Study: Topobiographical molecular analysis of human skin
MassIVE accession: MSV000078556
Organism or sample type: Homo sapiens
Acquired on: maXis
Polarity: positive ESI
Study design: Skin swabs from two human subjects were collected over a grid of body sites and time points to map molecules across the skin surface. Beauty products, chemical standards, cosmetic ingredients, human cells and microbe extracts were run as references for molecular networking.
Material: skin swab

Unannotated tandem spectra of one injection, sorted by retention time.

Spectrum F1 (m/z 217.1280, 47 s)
[96.043,55] / [105.076,60] / [106.038,52] / [124.070,64] / [131.060,64] / [147.907,55] / [198.961,69] / [200.093,62] / [202.110,100] / [205.034,57]

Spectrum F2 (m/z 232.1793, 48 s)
[105.031,13] / [132.101,16] / [135.048,12] / [173.082,100] / [174.081,19] / [187.144,19] / [188.115,15] / [199.093,20] / [215.137,13] / [230.115,14]

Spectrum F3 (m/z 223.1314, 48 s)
[92.058,7] / [103.055,29] / [104.052,8] / [120.080,100] / [121.084,28] / [177.113,9] / [178.086,11] / [194.071,8] / [206.005,8] / [215.086,8]

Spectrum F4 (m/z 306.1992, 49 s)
[102.056,8] / [129.065,15] / [132.102,36] / [147.076,67] / [175.072,100] / [176.074,13] / [219.134,72] / [220.136,12] / [270.145,11] / [288.155,22]

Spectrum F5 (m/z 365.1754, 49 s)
[106.036,35] / [115.048,47] / [147.084,33] / [169.121,33] / [191.117,50] / [219.099,36] / [227.201,36] / [245.021,33] / [329.149,100] / [347.165,46]

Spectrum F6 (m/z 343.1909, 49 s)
[105.033,41] / [106.039,11] / [110.072,5] / [137.024,4] / [153.088,4] / [163.075,100] / [164.082,19] / [249.158,5] / [266.043,5] / [277.068,4]

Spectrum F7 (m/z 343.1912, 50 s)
[105.033,52] / [106.036,7] / [144.083,5] / [149.063,5] / [157.016,5] / [163.076,100] / [164.077,11] / [184.097,6] / [211.096,6] / [230.119,7]

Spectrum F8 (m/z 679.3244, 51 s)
[170.002,5] / [185.037,6] / [256.015,7] / [337.104,67] / [338.108,21] / [341.887,5] / [365.134,100] / [366.138,44] / [407.037,5] / [410.035,5]

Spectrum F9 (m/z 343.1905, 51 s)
[104.072,3] / [105.033,24] / [106.036,6] / [163.075,100] / [164.078,12] / [210.057,3] / [230.116,3] / [250.164,3] / [260.999,3] / [340.706,5]

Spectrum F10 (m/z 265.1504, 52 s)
[116.016,9] / [144.011,23] / [145.068,8] / [146.010,3] / [162.022,100] / [163.024,8] / [164.019,7] / [230.082,9] / [248.094,43] / [249.098,4]

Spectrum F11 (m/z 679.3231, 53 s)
[157.104,5] / [224.080,5] / [263.239,5] / [337.105,56] / [338.104,11] / [365.138,100] / [366.137,36] / [490.522,6] / [491.050,6] / [590.149,6]

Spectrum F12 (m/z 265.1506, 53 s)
[116.016,9] / [144.011,13] / [145.068,6] / [162.022,100] / [163.025,3] / [164.017,5] / [230.082,2] / [248.095,28] / [249.098,3] / [250.095,1]

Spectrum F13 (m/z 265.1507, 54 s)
[116.016,12] / [130.049,2] / [144.010,13] / [145.068,11] / [162.022,100] / [163.023,6] / [164.019,4] / [230.084,3] / [248.095,38] / [249.097,4]

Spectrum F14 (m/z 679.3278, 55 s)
[186.066,5] / [337.105,76] / [338.107,12] / [339.107,10] / [365.135,100] / [366.138,38] / [367.142,8] / [531.617,7] / [564.166,6] / [613.613,6]

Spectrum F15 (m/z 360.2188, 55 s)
[105.033,32] / [106.037,5] / [147.072,4] / [163.075,100] / [164.080,18] / [177.089,3] / [199.178,5] / [225.072,3] / [281.113,4] / [303.115,4]

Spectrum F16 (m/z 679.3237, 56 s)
[121.101,3] / [178.086,3] / [265.029,4] / [337.104,51] / [338.109,18] / [339.098,4] / [365.135,100] / [366.140,26] / [367.143,3] / [441.457,3]

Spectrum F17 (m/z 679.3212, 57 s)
[256.092,6] / [269.995,6] / [311.153,6] / [337.106,52] / [338.109,19] / [365.135,100] / [366.137,28] / [367.141,6] / [382.186,6] / [473.127,6]

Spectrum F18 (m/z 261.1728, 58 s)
[129.066,27] / [130.049,100] / [133.102,14] / [147.075,28] / [216.124,16] / [226.105,32] / [227.114,14] / [237.064,16] / [243.133,25] / [259.108,14]

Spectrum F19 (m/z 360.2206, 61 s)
[105.033,48] / [106.036,6] / [115.982,4] / [158.087,4] / [163.075,100] / [164.078,14] / [165.081,5] / [289.086,4] / [308.074,4] / [350.115,4]

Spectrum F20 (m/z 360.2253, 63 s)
[105.033,22] / [123.047,3] / [163.075,100] / [164.077,8] / [179.031,3] / [213.157,4] / [270.076,5] / [338.081,3] / [343.154,14] / [344.158,6]

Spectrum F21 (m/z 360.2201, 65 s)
[105.032,30] / [106.043,6] / [115.095,5] / [150.035,5] / [163.075,100] / [164.077,21] / [165.077,9] / [203.065,8] / [232.081,6] / [265.940,7]

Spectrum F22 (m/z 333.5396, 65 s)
[105.034,9] / [106.036,3] / [149.059,100] / [149.097,4] / [150.064,8] / [151.069,4] / [181.118,3] / [205.062,3] / [315.122,15] / [328.168,5]

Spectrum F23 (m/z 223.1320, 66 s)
[103.052,19] / [120.081,80] / [121.084,12] / [149.061,9] / [155.092,10] / [166.086,100] / [167.088,13] / [177.102,20] / [195.068,10] / [215.016,10]

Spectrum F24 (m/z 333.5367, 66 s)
[105.034,11] / [106.034,3] / [148.988,3] / [149.059,100] / [150.062,14] / [151.063,3] / [190.077,3] / [228.161,3] / [315.125,12] / [328.164,5]

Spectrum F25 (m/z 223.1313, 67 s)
[103.054,14] / [120.080,61] / [123.083,7] / [147.081,7] / [166.086,100] / [167.090,11] / [177.102,19] / [178.106,7] / [179.106,6] / [187.093,6]

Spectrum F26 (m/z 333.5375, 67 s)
[105.033,18] / [106.038,4] / [110.072,4] / [129.100,7] / [132.091,4] / [149.059,100] / [150.064,18] / [255.059,4] / [256.143,4] / [315.124,15]

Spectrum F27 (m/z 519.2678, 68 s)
[118.065,12] / [144.080,14] / [146.060,45] / [147.063,8] / [159.090,19] / [170.060,8] / [188.069,84] / [189.074,11] / [205.096,100] / [206.101,10]

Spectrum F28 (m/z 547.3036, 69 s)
[118.065,16] / [144.079,9] / [146.060,52] / [147.063,14] / [159.088,12] / [188.071,73] / [189.071,14] / [205.097,100] / [206.101,19] / [337.105,10]

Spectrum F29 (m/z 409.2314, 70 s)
[118.064,27] / [119.069,9] / [132.081,8] / [144.079,11] / [146.060,54] / [147.067,8] / [188.070,70] / [189.074,13] / [205.096,100] / [206.103,19]

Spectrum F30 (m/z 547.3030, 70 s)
[118.067,11] / [144.080,10] / [146.059,42] / [147.062,5] / [159.091,4] / [188.070,60] / [189.074,16] / [205.096,100] / [206.100,14] / [337.105,7]

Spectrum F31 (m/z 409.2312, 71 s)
[118.064,22] / [119.066,9] / [143.073,14] / [144.081,13] / [146.060,49] / [159.090,8] / [188.069,100] / [189.073,14] / [205.096,99] / [206.099,16]

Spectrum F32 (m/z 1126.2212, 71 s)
[146.060,26] / [188.069,100] / [189.069,16] / [205.096,96] / [206.100,11] / [227.081,7] / [468.046,7] / [922.010,49] / [923.016,18] / [1079.108,6]

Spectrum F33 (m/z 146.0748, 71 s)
[105.036,11] / [113.059,11] / [115.054,10] / [117.059,9] / [118.064,100] / [119.071,18] / [124.039,5] / [127.053,6] / [143.070,15] / [144.081,66]

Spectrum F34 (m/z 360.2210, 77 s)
[91.048,5] / [105.033,53] / [125.094,5] / [163.075,100] / [164.079,14] / [191.062,5] / [225.114,5] / [229.116,5] / [252.095,5] / [360.216,7]

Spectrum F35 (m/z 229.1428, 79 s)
[99.000,6] / [116.070,26] / [118.085,44] / [119.087,11] / [149.062,8] / [150.062,9] / [155.120,10] / [183.113,100] / [184.114,14] / [212.117,8]

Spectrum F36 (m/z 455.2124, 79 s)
[131.062,6] / [132.052,6] / [177.031,7] / [229.119,17] / [291.082,11] / [325.100,100] / [326.102,25] / [327.095,9] / [437.150,8] / [438.157,6]

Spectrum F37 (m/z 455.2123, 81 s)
[131.045,7] / [147.059,10] / [183.092,7] / [221.078,5] / [229.118,21] / [325.099,100] / [326.105,26] / [327.099,10] / [437.152,21] / [438.153,5]

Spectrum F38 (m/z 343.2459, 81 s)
[105.033,23] / [130.047,3] / [136.075,6] / [163.075,67] / [164.080,6] / [183.099,100] / [184.101,17] / [199.037,3] / [256.076,3] / [302.029,3]

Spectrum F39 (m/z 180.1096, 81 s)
[92.930,19] / [105.031,19] / [135.048,19] / [137.059,18] / [143.107,67] / [152.041,20] / [158.057,19] / [165.090,21] / [171.085,100] / [173.088,19]

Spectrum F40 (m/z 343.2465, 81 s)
[105.032,13] / [125.100,4] / [136.075,3] / [143.106,3] / [163.075,47] / [164.077,8] / [182.931,3] / [183.099,100] / [184.101,8] / [328.027,3]

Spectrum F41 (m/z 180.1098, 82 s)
[138.086,34] / [141.021,36] / [141.962,26] / [143.105,100] / [163.135,34] / [168.088,24] / [171.085,87] / [173.052,23] / [173.080,22] / [177.038,27]

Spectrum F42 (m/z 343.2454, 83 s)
[105.033,21] / [118.047,2] / [136.077,2] / [163.075,47] / [164.078,8] / [165.082,2] / [183.099,100] / [184.103,12] / [199.068,2] / [327.180,2]

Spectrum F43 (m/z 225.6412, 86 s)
[111.080,23] / [116.019,24] / [144.009,54] / [162.021,100] / [174.105,48] / [180.044,26] / [183.100,28] / [186.954,27] / [213.113,31] / [223.095,31]

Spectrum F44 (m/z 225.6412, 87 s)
[116.017,29] / [144.012,29] / [162.021,100] / [162.110,15] / [174.103,76] / [179.045,19] / [209.157,15] / [211.096,24] / [213.112,47] / [223.098,23]

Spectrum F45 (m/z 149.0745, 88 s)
[91.031,15] / [104.054,15] / [105.031,100] / [106.034,15] / [107.023,13] / [107.081,13] / [121.051,15] / [125.102,12] / [132.001,24]

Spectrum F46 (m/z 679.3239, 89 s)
[158.029,5] / [183.109,6] / [337.104,59] / [338.111,15] / [365.137,100] / [366.141,39] / [367.201,5] / [430.160,5] / [451.004,5] / [522.079,5]

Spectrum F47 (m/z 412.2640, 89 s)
[110.071,25] / [156.078,100] / [157.089,21] / [171.076,23] / [225.104,21] / [251.011,16] / [251.131,16] / [257.150,18] / [334.100,20] / [394.206,81]

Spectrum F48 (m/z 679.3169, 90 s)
[112.088,5] / [276.122,5] / [337.103,79] / [338.106,17] / [365.136,100] / [365.193,7] / [366.137,36] / [367.142,17] / [578.973,10] / [593.563,6]

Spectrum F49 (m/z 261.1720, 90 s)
[130.048,12] / [132.102,100] / [133.103,10] / [142.051,13] / [198.113,23] / [199.125,18] / [215.034,11] / [244.118,34] / [245.087,13] / [245.124,10]

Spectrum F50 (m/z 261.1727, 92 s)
[130.050,14] / [132.101,100] / [133.109,11] / [143.112,15] / [148.110,9] / [167.155,10] / [198.113,28] / [244.118,43] / [245.066,10] / [245.086,17]

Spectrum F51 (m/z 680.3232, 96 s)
[106.036,5] / [272.070,5] / [326.097,5] / [335.185,5] / [337.108,66] / [338.105,16] / [352.153,5] / [365.135,100] / [366.141,15] / [367.148,8]

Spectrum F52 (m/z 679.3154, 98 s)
[215.019,6] / [337.105,79] / [338.104,18] / [365.135,100] / [366.140,43] / [367.144,6] / [438.047,7] / [556.650,6] / [660.046,8] / [663.990,7]

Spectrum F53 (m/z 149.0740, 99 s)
[89.941,28] / [105.034,100] / [107.036,29] / [116.006,26] / [117.038,27] / [119.029,22] / [120.045,27] / [126.000,25] / [132.003,27] / [141.087,23]

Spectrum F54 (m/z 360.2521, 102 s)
[105.033,23] / [145.063,4] / [163.076,100] / [164.080,10] / [199.178,16] / [227.177,9] / [235.063,4] / [263.065,4] / [343.094,4] / [352.993,4]

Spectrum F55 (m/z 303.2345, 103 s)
[101.110,62] / [143.118,100] / [147.110,67] / [186.123,60] / [201.109,64] / [204.138,95] / [226.146,67] / [268.165,69] / [285.190,93] / [286.186,62]

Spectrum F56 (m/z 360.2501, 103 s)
[105.033,22] / [106.038,8] / [163.074,100] / [164.081,14] / [181.099,6] / [199.183,18] / [203.060,6] / [227.176,10] / [270.080,6] / [290.010,6]

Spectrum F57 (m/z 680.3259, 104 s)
[97.082,6] / [245.086,5] / [337.105,49] / [338.109,22] / [362.128,5] / [365.135,100] / [366.024,6] / [366.140,18] / [367.140,13] / [425.181,5]

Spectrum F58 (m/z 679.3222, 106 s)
[235.133,6] / [268.195,5] / [337.103,49] / [338.107,18] / [365.137,100] / [366.139,38] / [367.150,8] / [386.157,5] / [579.628,5] / [677.004,5]

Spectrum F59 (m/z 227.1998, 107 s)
[100.112,100] / [101.113,10] / [105.032,9] / [116.072,7] / [149.061,11] / [179.037,7] / [199.177,10] / [209.164,91] / [210.168,20] / [225.109,45]

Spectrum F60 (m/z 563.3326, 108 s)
[180.022,4] / [223.104,4] / [249.157,100] / [250.159,11] / [337.104,11] / [338.112,7] / [365.137,12] / [432.224,4] / [472.076,4] / [495.877,5]
